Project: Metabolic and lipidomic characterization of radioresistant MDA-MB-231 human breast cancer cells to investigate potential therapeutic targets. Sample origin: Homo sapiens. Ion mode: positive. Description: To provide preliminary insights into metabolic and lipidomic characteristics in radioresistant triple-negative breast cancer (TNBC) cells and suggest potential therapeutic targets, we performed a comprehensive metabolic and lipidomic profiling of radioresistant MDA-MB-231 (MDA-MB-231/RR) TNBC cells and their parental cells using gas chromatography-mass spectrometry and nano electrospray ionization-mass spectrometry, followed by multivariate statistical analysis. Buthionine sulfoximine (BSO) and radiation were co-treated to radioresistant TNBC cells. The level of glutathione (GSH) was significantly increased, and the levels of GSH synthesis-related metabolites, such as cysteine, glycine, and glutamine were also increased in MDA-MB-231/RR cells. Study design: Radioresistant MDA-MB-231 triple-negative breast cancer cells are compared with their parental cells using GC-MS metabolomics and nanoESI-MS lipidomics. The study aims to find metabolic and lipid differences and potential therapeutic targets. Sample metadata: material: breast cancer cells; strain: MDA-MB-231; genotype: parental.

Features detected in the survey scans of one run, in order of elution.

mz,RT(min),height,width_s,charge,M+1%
759.9,0.88,3.0e4,1,-,-
783.7,0.88,2.5e4,3,-,-
684.1,0.88,2.4e4,4,-,-
812.5,0.88,2.4e4,9,-,-
896.8,0.88,2.2e4,2,1,60
596.0,0.88,2.1e4,3,-,-
825.0,0.88,1.9e4,19,-,-
791.2,0.88,1.9e4,1,-,-
960.2,0.88,1.7e4,2,-,-
608.8,0.88,2.4e4,4,-,-
585.0,0.88,2.3e4,1,-,-
986.1,0.88,1.7e4,1,-,-
523.1,0.88,1.7e4,7,-,-
688.0,0.88,1.7e4,3,-,-
832.8,0.88,3.3e4,1,-,-
670.9,0.88,2.4e4,2,-,-
1034.6,0.88,1.9e4,8,-,-
704.5,0.89,2.7e4,8,-,-
576.6,0.89,2.6e4,10,-,-
842.8,0.89,2.5e4,2,-,-
1044.4,0.89,2.1e4,14,-,-
795.5,0.89,2.0e4,9,-,-
985.6,0.89,1.9e4,5,-,-
676.2,0.89,1.9e4,2,-,-
809.0,0.89,1.9e4,3,-,-
615.0,0.89,1.8e4,4,1,55
1036.5,0.89,3.0e4,3,-,-
532.2,0.89,2.7e4,2,1,55
782.8,0.89,2.6e4,2,-,-
597.2,0.89,1.7e4,4,-,-
772.8,0.89,1.7e4,2,-,-
800.1,0.89,2.8e4,6,-,-
577.0,0.89,2.1e4,1,-,-
703.9,0.89,1.6e4,3,-,-
564.1,0.89,2.7e4,5,1,54
609.9,0.89,2.7e4,8,-,-
895.3,0.89,2.3e4,2,-,-
795.6,0.89,2.2e4,12,-,-
522.9,0.89,2.1e4,2,-,-
1034.9,0.89,1.9e4,2,-,-
600.7,0.89,1.8e4,3,-,-
814.3,0.89,1.6e4,2,-,-
810.6,0.89,2.6e4,3,-,-
783.3,0.89,2.0e4,6,-,-
829.0,0.89,1.9e4,1,-,-
685.3,0.89,1.9e4,6,-,-
773.9,0.89,1.8e4,3,-,-
813.7,0.89,1.8e4,4,-,-
1044.5,0.89,1.8e4,5,-,-
806.6,0.90,2.4e4,6,-,-
763.5,0.90,2.0e4,2,-,-
611.6,0.90,1.8e4,5,-,-
805.7,0.90,1.7e4,3,-,-
735.4,0.90,2.5e4,4,-,-
768.7,0.90,1.9e4,3,-,-
827.9,0.90,1.8e4,3,-,-
718.5,0.90,2.8e4,7,1,63
813.4,0.90,2.4e4,6,-,-
613.0,0.90,2.1e4,4,-,-
986.3,0.90,2.0e4,5,-,-
1057.7,0.90,1.7e4,5,-,-
746.9,0.90,2.7e4,1,1,73
508.6,0.90,2.3e4,6,-,-
1041.6,0.90,2.0e4,1,1,83
794.5,0.90,2.0e4,6,-,-
504.6,0.90,1.9e4,2,-,-
744.8,0.90,1.7e4,1,-,-
593.0,0.90,2.8e4,2,-,-
594.1,0.90,2.4e4,10,-,-
685.1,0.90,2.3e4,2,-,-
797.3,0.90,2.2e4,13,-,-
778.3,0.90,1.9e4,1,-,-
810.1,0.90,1.7e4,2,-,-
657.0,0.90,1.6e4,2,-,-
831.4,0.91,2.0e4,6,-,-
613.4,0.91,2.0e4,2,-,-
1037.8,0.91,1.9e4,3,1,79
719.5,0.91,1.9e4,7,-,-
831.5,0.91,1.7e4,5,-,-
894.8,0.91,1.7e4,4,-,-
614.9,0.91,1.7e4,4,-,-
721.5,0.91,3.0e4,9,-,-
774.5,0.91,2.5e4,3,-,-
1008.7,0.91,2.1e4,5,-,-
748.5,0.91,2.4e4,7,1,49
563.8,0.91,2.4e4,7,-,-
641.2,0.91,2.3e4,3,-,-
943.9,0.91,2.2e4,2,1,88
612.9,0.91,2.1e4,4,-,-
685.8,0.91,1.8e4,2,-,-
533.2,0.91,1.7e4,8,-,-
668.2,0.91,1.7e4,8,-,-
626.9,0.91,2.7e4,1,-,-
592.6,0.91,2.5e4,7,-,-
733.2,0.91,2.5e4,3,-,-
825.6,0.91,1.8e4,6,-,-
824.1,0.91,1.9e4,6,-,-
1042.1,0.91,1.9e4,9,-,-
944.6,0.91,1.7e4,2,-,-
692.4,0.91,1.6e4,2,-,-
